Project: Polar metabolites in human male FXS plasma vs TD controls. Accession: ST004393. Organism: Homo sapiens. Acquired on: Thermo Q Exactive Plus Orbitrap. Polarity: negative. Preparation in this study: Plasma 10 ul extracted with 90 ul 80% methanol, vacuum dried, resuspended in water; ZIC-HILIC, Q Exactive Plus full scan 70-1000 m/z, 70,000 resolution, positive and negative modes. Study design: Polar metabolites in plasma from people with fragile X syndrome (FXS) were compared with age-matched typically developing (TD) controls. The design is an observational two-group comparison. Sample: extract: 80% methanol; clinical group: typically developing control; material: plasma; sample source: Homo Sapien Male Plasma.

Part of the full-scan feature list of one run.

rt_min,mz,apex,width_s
4.47,227.068,8.0e4,16
4.49,129.018,2.9e5,67
4.49,188.986,1.2e5,14
4.49,103.002,9.8e4,7
4.51,174.055,1.6e5,17
4.51,218.996,1.4e5,16
4.51,166.050,1.0e5,176
4.51,134.972,7.3e4,7
4.51,90.026,6.9e4,11
4.54,208.976,7.3e4,6
4.56,334.897,1.7e5,9
4.56,256.920,1.6e5,9
4.56,84.957,7.1e4,9
4.59,94.992,8.8e4,9
4.59,206.046,7.4e4,11
4.61,96.008,2.6e5,121
4.61,111.008,2.5e5,332
4.61,115.014,1.2e5,13
4.61,100.003,1.1e5,30
4.61,164.057,9.7e4,20
4.61,94.982,8.7e4,7
4.61,215.093,7.8e4,11
4.61,187.073,7.6e4,11
4.61,150.041,7.6e4,42
4.61,197.093,7.1e4,6
4.61,149.071,7.1e4,24
4.61,73.016,6.8e4,7
4.61,135.038,6.8e4,6
4.63,127.050,4.0e5,20
4.63,203.067,1.7e5,23
4.63,98.035,1.4e5,13
4.63,123.030,9.7e4,11
4.63,108.032,8.7e4,20
4.63,95.013,8.4e4,54
4.63,158.054,8.0e4,9
4.63,154.061,7.9e4,11
4.63,144.019,7.7e4,16
4.63,146.045,7.6e4,14
4.63,187.097,7.6e4,9
4.63,90.026,7.4e4,6
4.63,126.027,7.0e4,9
4.63,216.052,6.9e4,13
4.66,171.040,3.5e5,21
4.66,113.047,1.4e5,13
4.66,94.982,9.5e4,10
4.68,171.077,3.9e5,23
4.68,169.061,1.9e5,20
4.68,163.039,1.2e5,19
4.68,223.097,9.4e4,19
4.68,137.046,9.0e4,13
4.68,123.066,7.8e4,7
4.68,105.018,7.7e4,31
4.68,143.070,7.4e4,17
4.68,84.019,6.8e4,10
4.71,166.017,6.9e5,17
4.71,130.050,4.0e5,21
4.71,148.014,1.6e5,248
4.71,327.024,1.1e5,9
4.71,238.084,7.2e4,23
4.73,130.013,1.5e5,20
4.73,355.016,9.2e4,14
4.73,152.034,9.1e4,33
4.73,178.072,6.9e4,19
4.73,162.041,6.8e4,20
4.75,172.051,8.6e4,16
4.75,115.029,8.1e4,6
4.75,160.070,7.1e4,13
4.75,258.100,6.5e4,27
4.78,167.034,9.6e4,14
4.78,193.090,8.6e4,17
4.78,120.011,8.4e4,10
4.78,190.061,7.3e4,17
4.78,425.121,1.0e5,13
4.80,196.028,1.7e5,16
4.80,381.076,1.1e5,36
4.80,133.991,9.7e4,26
4.80,569.255,7.4e4,19
4.82,170.091,7.3e5,14
4.82,147.044,5.7e5,14
4.82,408.142,5.7e5,11
4.82,279.039,5.6e5,16
4.82,306.058,1.8e5,13
4.82,416.015,1.0e5,19
4.82,180.066,9.0e4,24
4.82,103.002,8.5e4,16
4.82,173.092,8.4e4,13
4.82,431.169,7.2e4,13
4.83,340.033,7.2e4,17
4.85,120.065,4.1e5,82
4.85,142.050,3.8e5,23
4.85,351.133,2.7e5,16
4.85,204.064,9.2e4,10
4.85,94.992,9.1e4,14
4.85,555.239,8.7e4,19
4.85,326.125,8.1e4,19
4.85,360.019,6.9e4,14
4.87,110.023,2.7e5,326
4.87,192.066,9.7e4,23
4.87,168.049,8.0e4,29
4.90,245.078,3.7e5,15
